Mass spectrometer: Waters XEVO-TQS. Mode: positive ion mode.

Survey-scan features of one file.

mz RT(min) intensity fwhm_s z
577.940 6.49 1.4e7 60 -
490.245 6.51 1.3e7 15 -
430.393 6.51 1.3e7 10 -
144.811 6.51 1.2e7 12 -
534.413 6.53 1.3e7 25 -
799.599 6.53 1.3e7 6 -
833.074 6.56 1.5e7 23 -
252.429 6.56 1.5e7 14 -
239.818 6.56 1.5e7 19 -
833.330 6.56 1.3e7 8 -
144.939 6.56 1.3e7 7 -
833.202 6.56 1.2e7 14 -
833.138 6.56 1.2e7 6 -
445.949 6.56 1.2e7 7 -
798.447 6.60 1.6e7 225 -
622.362 6.60 1.2e7 11 -
610.137 6.60 1.2e7 12 -
358.249 6.61 1.3e7 11 -
240.522 6.65 1.4e7 6 -
686.371 6.67 1.4e7 67 -
622.426 6.67 1.3e7 11 -
356.457 6.70 1.4e7 17 -
609.817 6.72 1.3e7 18 -
621.850 6.72 1.2e7 23 -
799.535 6.74 1.5e7 16 -
761.131 6.74 1.4e7 35 -
489.861 6.74 1.2e7 12 -
666.144 6.76 1.2e7 6 -
402.035 6.77 1.4e7 12 -
430.457 6.77 1.4e7 15 -
751.082 6.81 1.3e7 15 -
144.875 6.84 1.5e7 8 -
490.373 6.84 1.4e7 12 -
831.602 6.86 1.4e7 10 -
515.914 6.86 1.3e7 24 -
402.355 6.90 1.5e7 16 -
240.522 6.90 1.5e7 10 -
343.846 6.91 1.3e7 5 -
402.227 6.93 1.4e7 31 -
145.003 6.93 1.3e7 6 -
